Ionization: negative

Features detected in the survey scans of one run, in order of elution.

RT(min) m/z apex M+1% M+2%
5.12 508.117 1.7e1 - -
5.12 739.233 1.5e1 - -
5.12 730.268 5.1e0 - -
5.13 657.097 1.8e1 - -
5.13 610.101 1.5e1 - -
5.13 426.099 5.1e0 - -
5.14 409.196 3.8e1 - -
5.14 615.203 1.7e1 - -
5.14 612.114 1.6e1 - -
5.15 257.133 3.9e1 - -
5.15 134.987 1.2e1 - -
5.15 514.116 9.9e0 - -
5.16 731.051 3.7e1 55 -
5.16 501.156 9.3e0 - -
5.16 173.871 8.6e0 - -
5.17 450.092 4.5e1 - -
5.17 799.224 1.9e1 - -
5.18 164.051 2.4e1 - -
5.18 162.985 1.2e1 - -
5.19 439.165 4.5e1 - -
5.19 679.141 3.3e1 - -
5.19 249.141 2.7e1 - -
5.19 561.127 1.5e1 - -
5.19 113.024 6.1e0 - -
5.20 533.175 2.1e1 - -
5.20 101.028 1.1e1 - -
5.20 117.928 9.1e0 - -
5.22 428.115 1.4e1 - -
5.23 146.942 8.2e0 - -
5.24 790.244 3.4e1 - -
5.24 731.064 2.8e1 - -
5.24 823.307 2.2e1 - -
5.24 115.005 9.1e0 - -
5.25 121.030 4.5e1 - -
5.27 925.202 1.6e1 - -
5.27 533.098 1.4e1 - -
5.27 208.034 7.1e0 - -
5.28 461.834 1.2e1 - -
5.28 580.150 5.3e0 - -
5.29 386.146 1.1e1 - -
5.30 623.172 3.7e1 - -
5.30 807.317 2.4e1 - -
5.30 207.036 1.3e1 - -
5.32 676.059 1.5e1 - -
5.34 183.016 1.8e1 - -
5.35 777.333 4.6e1 - -
5.35 558.229 4.4e1 - -
5.35 358.035 9.9e0 - -
5.35 779.339 9.1e0 - -
5.35 217.868 6.1e0 - -
5.36 678.135 3.6e1 - -
5.36 439.167 3.6e1 - -
5.36 902.300 1.0e1 - -
5.37 115.922 1.4e1 - -
5.37 870.288 1.1e1 - -
5.37 799.213 9.1e0 - -
5.38 578.168 2.1e1 - -
5.38 100.935 1.1e1 - -
5.38 438.062 4.3e0 - -
5.39 401.118 1.1e1 - -
5.40 757.238 4.8e1 37 -
5.41 179.112 3.5e1 - -
5.41 535.311 2.3e1 - -
5.41 455.121 1.1e1 - -
5.42 501.155 3.8e1 - -
5.42 385.143 3.8e1 - -
5.42 732.096 2.9e1 - -
5.42 484.075 2.1e1 - -
5.42 164.056 8.1e0 - -
5.42 811.352 7.6e0 - -
5.43 699.100 2.0e1 - -
5.43 623.179 1.9e1 - -
5.44 1236.264 3.2e1 - -
5.44 349.094 2.8e1 - -
5.44 307.087 1.9e1 - -
5.45 133.015 2.6e1 - -
5.45 162.984 1.2e1 - -
5.45 683.401 1.2e1 - -
5.45 640.151 6.6e0 - -
5.45 205.058 1.2e1 - -
5.46 734.088 2.3e1 - -
5.46 578.153 1.1e1 - -
5.46 978.308 7.1e0 - -
5.47 726.068 1.7e1 - -
5.47 606.151 7.1e0 - -
5.48 681.375 3.2e1 - -
5.49 579.348 1.2e1 - -
5.49 977.296 6.1e0 - -
5.51 183.020 1.6e1 - -
5.51 187.099 2.5e1 - -
5.51 543.181 1.1e1 - -
5.52 503.176 8.3e0 - -
5.52 118.993 6.1e0 - -
5.54 535.316 2.9e1 - -
5.54 103.920 1.3e1 - -
5.54 178.978 1.1e1 - -
5.54 839.306 8.1e0 - -
5.55 691.090 3.0e1 - -
5.55 758.243 2.7e1 - -
5.55 257.132 2.3e1 - -
5.55 419.143 1.3e1 - -
5.55 707.146 9.5e0 - -
5.55 100.932 6.1e0 - -
5.56 102.950 2.5e1 - -
5.56 736.093 1.6e1 - -
5.56 623.347 7.1e0 - -
5.56 257.128 1.9e1 - -
5.56 162.984 1.1e1 - -
5.56 451.079 8.8e0 - -
5.56 579.167 8.1e0 - -
5.57 115.920 1.5e1 - -
5.57 543.192 1.1e1 - -
5.57 112.989 9.0e0 - -
5.57 718.075 6.1e0 - -
5.58 117.925 9.1e0 - -
5.58 851.326 8.1e0 - -
5.58 114.946 7.1e0 - -
5.58 469.153 7.1e0 - -
5.59 134.985 1.1e1 - -
5.59 947.369 7.1e0 - -
5.59 127.877 5.1e0 - -
5.60 103.920 1.3e1 - -
5.62 837.312 1.3e1 - -
5.62 737.096 5.1e0 - -
5.63 117.931 1.0e1 - -
5.64 523.357 2.8e1 - -
5.64 469.144 6.1e0 - -
5.65 387.164 4.7e1 - -
5.65 683.151 3.0e0 - -
5.66 134.990 1.0e1 - -
5.66 165.901 4.1e0 - -
5.68 561.137 5.1e0 - -
5.69 753.229 1.6e1 - -
5.69 524.362 1.0e1 - -
5.70 501.154 4.1e0 - -
5.71 145.933 7.1e0 - -
5.72 509.114 3.0e1 - -
5.72 112.988 1.9e1 - -
5.72 125.875 9.2e0 - -
5.72 561.318 6.1e0 - -
5.72 759.262 7.1e0 - -
5.72 715.081 6.1e0 - -
5.73 808.027 2.5e1 - -
5.73 368.110 2.5e1 - -
5.73 810.031 1.0e1 - -
5.73 100.934 8.7e0 - -
5.74 690.092 4.0e1 - -
5.74 575.143 3.5e1 - -
5.74 678.137 1.6e1 - -
5.74 614.161 1.5e1 - -
5.74 179.069 7.1e0 - -
5.74 630.119 7.1e0 - -
5.75 717.088 3.7e1 - -
5.75 734.100 3.5e1 43 -
5.75 695.091 2.7e1 - -
5.75 679.137 2.0e1 - -
5.75 629.136 1.6e1 - -
5.75 115.923 1.3e1 - -
5.76 853.024 2.3e1 45 -
5.76 595.192 2.2e1 - -
5.76 623.163 1.8e1 - -
5.76 675.119 1.5e1 - -
5.76 739.110 1.4e1 - -
5.76 729.048 7.1e0 - -
5.77 613.156 3.9e1 - -
5.77 462.092 3.7e1 - -
5.77 708.111 3.0e1 - -
5.77 726.069 2.4e1 - -
5.77 945.285 1.0e1 - -
5.78 839.324 1.2e1 - -
5.78 134.986 1.0e1 - -
5.78 573.148 7.1e0 - -
5.78 745.291 1.0e1 - -
5.78 576.164 9.0e0 - -
5.78 464.095 7.1e0 - -
5.79 694.109 1.7e1 - -
5.79 183.018 1.4e1 - -
5.79 700.091 6.1e0 - -
5.80 162.985 1.3e1 - -
5.80 117.930 1.1e1 - -
5.81 587.166 9.7e0 - -
5.82 206.971 1.4e1 - -
5.84 758.247 1.1e1 - -
5.84 765.390 8.1e0 - -
5.84 555.132 7.3e0 - -
5.84 781.308 7.1e0 - -
5.85 427.152 1.9e1 - -
5.86 180.898 6.1e0 - -
5.87 546.104 2.0e1 - -
5.87 867.313 1.0e1 - -
5.88 621.341 1.7e1 - -
5.88 960.295 1.3e1 - -
5.88 451.217 7.4e0 - -
5.89 117.929 1.2e1 - -
5.89 521.056 7.1e0 - -
5.89 146.941 1.4e1 - -
5.89 125.873 7.3e0 - -
5.90 537.305 8.1e0 - -
5.90 270.861 4.1e0 - -
5.91 133.013 6.1e0 - -
5.92 787.263 2.0e1 - -
5.92 490.115 6.8e0 - -
5.93 506.125 2.2e1 - -
5.93 190.931 4.2e0 - -
5.95 959.293 3.4e1 - -
5.95 115.920 1.4e1 - -
5.95 645.255 1.0e1 - -
5.95 775.266 7.1e0 - -
5.95 835.348 4.1e1 - -
5.96 462.120 2.0e1 - -
5.96 701.985 1.6e1 - -
5.96 117.936 8.5e0 - -
5.97 571.041 4.4e1 - -
5.97 563.048 8.1e0 - -
5.98 518.082 4.2e1 37 -
5.98 957.228 3.7e1 - -
5.98 971.235 3.3e1 - -
5.98 572.046 2.7e1 - -
5.98 628.018 1.7e1 - -
5.98 209.890 1.0e1 - -
5.99 875.269 3.6e1 - -
5.99 627.002 2.6e1 - -
5.99 474.942 2.5e1 - -
6.00 691.961 4.2e1 - -
6.00 1004.167 4.0e1 - -
6.00 152.899 3.1e1 - -
6.00 1023.155 2.7e1 - -
6.00 449.068 2.6e1 - -
6.00 602.981 2.5e1 - -
6.00 992.180 2.4e1 - -
6.00 1013.159 2.2e1 - -
6.00 736.109 1.8e1 - -
6.00 821.335 8.9e0 - -
6.00 152.894 4.2e1 - -
6.00 496.098 4.1e1 - -
6.00 993.191 4.1e1 - -
6.00 600.985 3.5e1 - -
6.00 290.992 3.0e1 - -
6.00 992.201 2.9e1 - -
6.00 970.246 2.6e1 - -
6.00 1077.069 2.0e1 - -
6.00 1501.241 1.5e1 - -
6.00 487.122 1.2e1 - -
6.00 702.972 8.1e0 - -
6.00 100.937 7.2e0 - -
6.01 474.102 4.3e1 - -
6.01 573.032 4.2e1 - -
6.01 259.018 2.3e1 - -
6.01 312.992 1.7e1 - -
6.01 1059.091 1.5e1 - -
6.01 972.231 1.3e1 - -
6.01 566.991 8.1e0 - -
6.02 481.119 4.5e1 - -
6.02 353.109 3.3e1 - -
6.02 1024.160 2.5e1 - -
6.02 523.018 1.8e1 - -
6.02 980.196 1.6e1 - -
6.03 226.882 3.0e1 - -
6.03 844.077 1.7e1 - -
6.03 720.967 1.5e1 - -
6.03 564.077 1.5e1 - -
6.03 344.909 1.3e1 - -
6.03 678.121 9.9e0 - -
6.04 367.106 2.3e1 - -
6.04 560.066 2.1e1 - -
6.04 765.390 1.1e1 - -
6.04 603.982 1.0e1 - -
6.05 1025.144 2.7e1 - -
6.05 534.033 2.7e1 - -
6.05 115.924 2.6e1 - -
6.05 592.040 2.1e1 - -
6.05 467.235 1.2e1 - -
6.07 591.028 4.8e1 - -
6.07 593.183 2.9e1 - -
6.07 341.110 2.0e1 - -
6.07 679.976 6.1e0 - -
6.07 427.126 5.9e0 - -
6.09 448.078 2.2e1 - -
6.10 678.138 1.1e1 - -
6.10 206.968 7.8e0 - -
6.10 118.997 7.1e0 - -
6.10 134.894 6.5e0 - -
6.11 117.925 6.7e0 - -
6.11 447.120 5.1e0 - -
6.11 429.179 2.5e1 - -
6.12 629.278 9.1e0 - -
6.12 853.348 7.1e0 - -
6.13 174.870 8.0e0 - -
6.14 100.932 1.2e1 - -
6.15 178.986 8.7e0 - -
6.16 622.288 1.3e1 - -
6.16 691.101 3.7e1 - -
6.16 621.297 2.8e1 - -
6.16 117.931 9.1e0 - -
6.16 571.284 7.1e0 - -
6.16 136.889 5.1e0 - -
6.16 207.842 4.1e0 - -
6.17 613.152 1.1e1 - -
6.18 736.099 3.0e1 27 -
6.18 521.332 3.0e1 - -
6.18 677.134 2.2e1 - -
6.18 575.155 1.2e1 - -
6.18 117.925 1.0e1 - -
6.18 526.066 4.1e0 - -
6.19 115.921 2.2e1 - -
6.20 708.112 8.1e0 - -
6.20 101.941 6.0e0 - -
6.21 607.367 2.1e1 - -
6.22 690.090 3.1e1 - -
6.22 134.991 1.1e1 - -
6.22 172.874 7.1e0 - -
6.22 548.051 4.1e0 - -
6.22 144.917 9.1e0 - -
6.23 495.113 6.1e0 - -
6.24 577.323 7.1e0 - -
6.24 146.935 7.1e0 - -
6.24 837.368 5.1e0 - -
6.25 127.869 7.1e0 - -
6.26 112.987 5.1e0 - -
6.26 129.876 5.1e0 - -
6.26 144.925 5.1e0 - -
6.27 520.322 2.3e1 - -
6.27 125.876 1.4e1 - -
6.27 118.992 9.9e0 - -
6.27 734.087 6.1e0 - -
6.27 179.106 5.1e0 - -
6.29 736.095 2.0e1 - -
6.29 743.068 7.1e0 - -
6.30 223.064 1.8e1 - -
6.30 162.987 1.1e1 - -
6.30 660.292 6.1e0 - -
6.30 162.893 5.2e0 - -
6.31 531.289 8.2e0 - -
6.32 659.263 1.4e1 - -
6.32 100.935 1.1e1 - -
6.32 615.292 1.1e1 - -
6.32 617.302 4.1e0 - -
6.33 642.125 1.6e1 - -
6.33 133.011 8.1e0 - -
6.33 708.119 6.5e0 - -
6.34 263.864 5.0e0 - -
6.35 677.139 1.9e1 - -
6.35 493.117 1.4e1 - -
6.36 690.101 2.0e1 - -
6.36 393.035 9.1e0 - -
6.37 453.213 9.8e0 - -
6.37 134.984 6.6e0 - -
6.38 409.081 8.1e0 - -
6.38 621.355 8.1e0 - -
6.38 551.121 7.4e0 - -
6.38 734.061 5.1e0 - -
6.38 115.004 4.1e0 - -
6.39 561.325 9.1e0 - -
6.39 803.358 6.1e0 - -
6.40 179.106 2.7e1 - -
6.40 185.038 2.2e1 - -
6.43 206.976 2.0e1 - -
6.43 117.929 1.4e1 - -
6.44 115.924 2.2e1 - -
6.44 641.132 2.1e1 - -
6.44 642.111 1.0e1 - -
6.44 223.109 9.1e0 - -
6.44 129.881 4.1e0 - -
6.46 103.922 1.3e1 - -
6.46 585.314 6.1e0 - -
6.46 101.943 5.1e0 - -
6.48 127.871 1.5e1 - -
6.48 473.207 9.4e0 - -
6.49 178.976 1.0e1 - -
6.49 545.342 9.1e0 - -
6.49 146.935 1.5e1 - -
6.50 519.322 9.6e0 - -
6.50 190.933 7.1e0 - -
6.50 130.886 4.1e0 - -
6.50 735.354 3.0e0 - -
6.52 183.021 1.9e1 - -
6.53 162.986 9.8e0 - -
6.54 114.941 9.1e0 - -
6.55 471.198 3.4e1 - -
6.55 145.927 1.2e1 - -
6.55 610.088 1.1e1 - -
6.56 206.976 1.8e1 - -
6.57 103.921 1.7e1 - -
6.57 127.876 1.6e1 - -
6.57 606.371 1.3e1 - -
6.57 152.899 3.0e0 - -
6.59 117.931 1.3e1 - -
6.59 134.899 1.1e1 - -
6.60 100.929 1.9e1 - -
6.60 206.969 1.3e1 - -
6.63 1026.366 4.1e0 - -
6.64 827.291 2.3e1 - -
6.64 306.081 1.9e1 - -
6.65 619.349 1.0e1 - -
6.65 493.096 5.1e0 - -
6.66 157.866 4.1e0 - -
6.66 103.916 6.4e0 - -
6.67 490.129 3.3e1 - -
6.68 543.327 1.8e1 - -
6.69 535.078 2.2e1 - -
